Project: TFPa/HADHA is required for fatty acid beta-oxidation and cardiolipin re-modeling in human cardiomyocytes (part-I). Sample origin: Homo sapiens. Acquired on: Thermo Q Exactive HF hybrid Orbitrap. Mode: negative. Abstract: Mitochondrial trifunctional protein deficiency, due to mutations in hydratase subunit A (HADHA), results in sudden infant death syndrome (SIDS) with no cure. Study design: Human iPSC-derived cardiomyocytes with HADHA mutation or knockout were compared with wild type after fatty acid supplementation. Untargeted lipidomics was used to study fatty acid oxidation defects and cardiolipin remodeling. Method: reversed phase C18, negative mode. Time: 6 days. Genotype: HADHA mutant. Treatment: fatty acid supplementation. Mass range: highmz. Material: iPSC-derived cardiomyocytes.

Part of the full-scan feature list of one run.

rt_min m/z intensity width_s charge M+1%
8.52 1278.1020 6.9e4 2 - -
8.52 1561.1165 5.4e4 2 - -
8.52 1765.2434 2.2e4 1 - -
8.52 1502.1542 1.4e5 9 - -
8.52 1442.1876 1.2e5 7 - -
8.52 1456.9953 1.1e5 4 - -
8.52 1597.9834 7.9e4 5 1 84
8.52 1511.9532 7.8e4 1 - -
8.52 1465.2302 3.8e4 1 - -
8.52 1223.9107 3.3e4 3 - -
8.53 1563.1207 3.8e4 1 - -
8.53 1637.9508 1.1e5 7 - -
8.53 1615.9350 8.7e4 5 - -
8.53 1465.2918 7.3e4 1 1 99
8.53 1524.9091 4.1e4 2 - -
8.53 1384.8024 3.3e4 1 - -
8.54 1621.9583 1.4e5 2 - -
8.54 1522.9800 9.1e4 5 - -
8.54 1611.9227 8.5e4 3 1 81
8.54 1572.9039 5.8e4 2 - -
8.54 1512.9587 4.9e4 2 - -
8.54 1483.9659 2.6e4 2 - -
8.54 1576.9490 1.3e5 5 1 58
8.54 1587.8733 3.1e4 1 1 129
8.54 1559.1206 2.2e4 4 - -
8.54 1643.9400 4.0e4 7 - -
8.55 1542.9641 4.9e4 3 - -
8.55 1703.9493 4.7e4 3 - -
8.55 1651.9279 4.0e4 2 - -
8.55 1698.9393 3.4e4 1 - -
8.55 1280.1037 3.1e4 3 - -
8.55 1413.9692 1.1e5 5 - -
8.55 1658.9535 4.3e4 3 - -
8.56 1485.9716 3.2e4 2 - -
8.56 1484.9875 1.9e4 2 - -
8.56 1638.9437 1.1e5 5 - -
8.56 1431.9687 1.1e5 4 - -
8.56 1477.2188 1.0e5 5 - -
8.56 1614.9012 7.7e4 6 - -
8.56 1515.9469 7.4e4 2 1 58
